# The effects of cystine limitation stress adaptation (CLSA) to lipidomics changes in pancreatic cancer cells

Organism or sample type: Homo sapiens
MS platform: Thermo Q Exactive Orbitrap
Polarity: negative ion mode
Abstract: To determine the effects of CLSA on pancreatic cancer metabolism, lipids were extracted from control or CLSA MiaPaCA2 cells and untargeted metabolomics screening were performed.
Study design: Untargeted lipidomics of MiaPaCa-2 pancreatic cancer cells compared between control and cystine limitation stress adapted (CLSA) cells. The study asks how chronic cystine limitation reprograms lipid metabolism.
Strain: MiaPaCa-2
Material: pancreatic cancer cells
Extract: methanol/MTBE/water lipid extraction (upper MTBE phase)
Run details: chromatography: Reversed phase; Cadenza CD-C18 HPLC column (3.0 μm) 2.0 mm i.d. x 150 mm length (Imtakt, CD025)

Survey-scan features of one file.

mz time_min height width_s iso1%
684.611 26.53 1.2e6 14 48
828.653 26.61 1.5e7 12 54
756.678 26.61 9.5e6 12 51
896.642 26.61 1.2e6 14 -
887.729 26.66 2.8e6 12 54
884.726 26.77 5.8e6 13 56
696.656 26.83 3.7e6 13 48
902.727 26.83 1.2e6 17 54
740.681 26.83 1.1e6 10 -
836.462 26.83 8.0e5 13 -
708.655 26.94 6.1e6 10 48
1369.917 26.94 1.3e6 10 93
842.671 26.94 1.1e6 13 53
680.661 26.99 2.9e6 9 48
970.755 26.99 7.2e5 12 54
944.741 27.09 1.7e6 14 58
918.722 27.17 1.2e6 12 62
722.671 27.23 1.5e7 12 49
856.687 27.23 4.3e6 12 55
739.661 27.23 1.1e6 12 -
257.939 27.23 8.0e5 46 -
784.709 27.34 4.2e6 8 54
1371.932 27.34 2.9e6 12 85
1397.946 27.34 2.6e6 8 74
1345.918 27.34 7.4e5 8 78
864.493 27.42 1.1e6 9 -
231.932 27.46 8.9e5 18 -
1399.962 27.64 1.7e6 11 -
712.491 27.68 1.4e6 8 82
1373.948 27.68 1.3e6 10 79
725.498 27.71 7.3e5 8 88
892.524 27.90 7.3e5 6 50
1375.963 28.05 7.4e5 11 86
231.932 28.12 9.3e5 29 -
903.772 28.48 1.1e6 10 61
877.757 28.55 8.1e5 9 53
145.052 31.80 9.7e5 15 -
158.976 32.08 2.3e6 49 -
248.961 32.18 5.1e6 49 5
316.948 32.18 4.4e6 54 -
588.899 32.18 1.6e6 48 -
145.052 32.18 9.4e5 20 -
384.936 32.22 3.0e6 51 7
452.923 32.22 2.4e6 56 11
520.910 32.25 1.9e6 50 10
656.888 32.25 9.8e5 44 -
231.932 32.54 8.7e5 12 -
235.926 32.54 8.2e5 10 -
249.978 32.54 6.9e5 10 -
235.926 32.84 2.2e6 9 -
249.978 32.84 1.4e6 9 -
231.932 32.84 1.3e6 9 -
